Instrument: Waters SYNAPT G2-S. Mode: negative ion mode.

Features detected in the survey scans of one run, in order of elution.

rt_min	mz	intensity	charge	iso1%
0.67	317.055	1.5e3	-	-
0.67	219.846	7.2e2	-	-
0.69	171.006	1.7e3	-	-
0.69	259.022	1.6e3	-	-
0.69	407.096	1.4e3	-	-
0.69	211.001	1.2e3	-	-
0.69	287.054	9.8e2	-	-
0.69	258.039	9.6e2	-	-
0.69	170.997	9.2e2	-	-
0.69	289.033	5.7e2	-	-
0.69	234.869	4.2e2	-	-
0.71	78.959	2.8e3	-	-
0.71	152.002	2.4e3	-	-
0.71	96.970	2.2e3	-	-
0.71	199.970	1.1e3	-	-
0.71	282.029	1.0e3	-	-
0.71	229.013	6.4e2	-	-
0.71	343.995	6.2e2	-	-
0.71	343.091	5.8e2	-	-
0.71	302.054	5.4e2	-	-
0.72	323.029	2.5e3	-	-
0.72	251.018	2.4e3	-	-
0.72	299.038	1.9e3	-	-
0.72	87.009	1.9e3	-	-
0.72	106.981	1.7e3	-	-
0.72	177.041	1.6e3	-	-
0.72	579.084	1.2e3	-	-
0.72	238.051	1.1e3	-	-
0.72	298.023	9.0e2	-	-
0.72	290.088	7.0e2	-	-
0.72	170.046	6.8e2	-	-
0.72	212.024	3.4e2	-	-
0.74	267.011	2.5e3	-	-
0.74	762.149	2.4e3	-	-
0.74	165.041	2.1e3	-	-
0.74	129.019	2.0e3	-	-
0.74	887.164	2.0e3	-	-
0.74	704.098	1.7e3	-	-
0.74	80.965	1.3e3	-	-
0.74	260.088	1.1e3	-	-
0.74	538.153	1.1e3	-	-
0.74	349.071	1.1e3	-	-
0.74	75.009	1.0e3	-	-
0.74	81.953	9.5e2	-	-
0.74	829.113	8.9e2	-	-
0.74	771.060	8.4e2	-	-
0.74	179.056	8.0e2	-	-
0.74	101.025	7.0e2	-	-
0.74	288.058	5.8e2	-	-
0.77	403.046	1.9e3	-	-
0.77	180.033	1.7e3	-	-
0.77	726.078	1.5e3	-	-
0.77	159.030	1.4e3	-	-
0.77	909.145	9.6e2	-	-
0.77	208.028	9.4e2	-	-
0.77	294.029	8.8e2	-	-
0.77	784.130	8.5e2	-	-
0.77	274.104	8.2e2	-	-
0.77	185.057	8.1e2	-	-
0.77	150.023	7.3e2	-	-
0.77	96.960	7.1e2	-	-
0.77	191.020	6.3e2	-	-
0.77	433.056	6.2e2	-	-
0.77	280.012	4.8e2	-	-
0.77	396.016	4.3e2	-	-
0.77	521.033	3.8e2	-	-
0.77	454.070	3.8e2	-	-
0.79	324.091	2.5e3	-	-
0.79	71.014	2.2e3	-	-
0.79	574.951	2.1e3	-	-
0.79	124.990	1.9e3	-	-
0.79	237.037	1.8e3	-	-
0.79	611.020	1.7e3	-	-
0.79	408.083	1.6e3	-	-
0.79	284.125	1.6e3	-	-
0.79	358.091	1.2e3	-	-
0.79	221.060	1.2e3	-	-
0.79	748.061	1.2e3	-	-
0.79	322.044	1.0e3	-	-
0.79	225.088	1.0e3	-	-
0.79	309.075	9.0e2	-	-
0.79	742.048	8.9e2	-	-
0.79	99.009	7.6e2	-	-
0.79	171.077	6.6e2	-	-
0.79	256.094	5.8e2	-	-
0.79	324.119	5.1e2	-	-
0.79	120.012	5.0e2	-	-
0.79	321.130	4.8e2	-	-
0.79	268.049	4.8e2	-	-
0.79	595.049	4.0e2	-	-
0.80	359.157	1.8e3	-	-
0.80	289.115	1.2e3	-	-
0.80	272.088	9.6e2	-	-
0.80	192.034	8.6e2	-	-
0.80	215.053	4.1e2	-	-
0.82	243.062	2.4e3	-	-
0.82	315.024	2.0e3	-	-
0.82	317.146	1.3e3	-	-
0.82	127.051	1.0e3	-	-
0.84	271.103	2.8e3	-	-
0.84	240.049	2.4e3	-	-
0.84	292.079	1.8e3	-	-
0.84	337.053	1.5e3	-	-
0.84	131.046	1.4e3	-	-
0.84	280.041	1.4e3	-	-
0.84	307.114	1.3e3	-	-
0.84	224.066	1.2e3	-	-
0.84	304.047	9.7e2	-	-
0.84	184.002	9.0e2	-	-
0.85	156.028	2.5e3	-	-
0.85	217.012	2.3e3	-	-
0.85	186.039	1.8e3	-	-
0.85	241.093	1.7e3	-	-
0.85	269.123	1.6e3	-	-
0.85	111.020	1.5e3	-	-
0.85	114.056	1.4e3	-	-
0.85	191.995	1.3e3	-	-
0.85	112.052	1.1e3	-	-
0.85	243.097	9.4e2	-	-
0.85	182.044	9.0e2	-	-
0.85	218.023	8.3e2	-	-
0.85	301.095	8.3e2	-	-
0.85	244.060	7.7e2	-	-
0.85	137.036	7.1e2	-	-
0.85	146.028	6.1e2	-	-
0.85	269.025	6.1e2	-	-
0.85	199.071	6.0e2	-	-
0.85	293.123	3.6e2	-	-
0.87	131.083	2.4e3	-	-
0.87	202.047	2.1e3	-	-
0.87	258.045	1.9e3	-	-
0.87	349.997	1.6e3	-	-
0.87	172.986	1.3e3	-	-
0.87	334.024	1.1e3	-	-
0.87	255.132	9.0e2	-	-
0.87	196.023	8.2e2	-	-
0.87	417.985	7.6e2	-	-
0.87	252.046	7.2e2	-	-
0.87	93.046	6.2e2	-	-
0.87	378.050	5.7e2	-	-
0.87	394.023	4.8e2	-	-
0.87	270.037	4.4e2	-	-
0.87	264.027	3.4e2	-	-
0.87	279.233	3.3e2	-	-
0.89	173.104	2.6e3	-	-
0.89	213.086	2.2e3	1	16
0.89	225.000	2.1e3	-	-
0.89	376.948	1.1e3	-	-
0.89	214.016	8.2e2	-	-
0.89	352.986	7.9e2	-	-
0.89	336.008	7.6e2	-	-
0.89	444.934	7.4e2	-	-
0.89	628.833	6.0e2	-	-
0.89	501.947	5.9e2	-	-
0.89	408.894	5.4e2	-	-
0.89	222.050	5.2e2	-	-
0.89	284.159	4.4e2	-	-
0.89	409.996	4.1e2	-	-
0.89	284.018	2.8e2	-	-
0.91	148.044	2.7e3	-	-
0.91	316.948	2.5e3	-	-
0.91	216.031	2.4e3	1	14
0.91	348.895	2.2e3	-	-
0.91	308.960	2.1e3	-	-
0.91	280.908	2.0e3	-	-
0.91	484.870	1.8e3	-	-
0.91	416.883	1.7e3	-	-
0.91	196.947	1.6e3	-	-
0.91	400.908	1.5e3	-	-
0.91	128.960	1.4e3	-	-
0.91	176.045	1.4e3	-	-
0.91	392.921	1.3e3	-	-
0.91	244.031	1.1e3	-	-
0.91	360.974	1.0e3	-	-
0.91	544.870	1.0e3	-	-
0.91	652.793	1.0e3	-	-
0.91	240.974	9.7e2	-	-
0.91	324.934	9.7e2	-	-
0.91	460.909	8.8e2	-	-
0.91	337.013	8.4e2	-	-
0.91	612.857	8.2e2	-	-
0.91	528.897	7.8e2	-	-
0.91	476.884	6.5e2	-	-
0.91	696.818	5.7e2	-	-
0.91	736.753	5.4e2	-	-
0.91	420.973	5.3e2	-	-
0.91	327.992	4.8e2	-	-
0.91	367.979	4.8e2	-	-
0.91	312.019	4.6e2	-	-
0.91	560.843	4.3e2	-	-
0.91	364.060	4.3e2	-	-
0.91	428.962	4.1e2	-	-
0.91	405.001	4.0e2	-	-
0.92	500.845	1.7e3	-	-
0.92	568.830	1.4e3	-	-
0.92	584.805	1.2e3	-	-
0.92	516.818	1.2e3	-	-
0.92	468.897	1.0e3	-	-
0.92	720.778	7.7e2	-	-
0.92	704.808	6.6e2	-	-
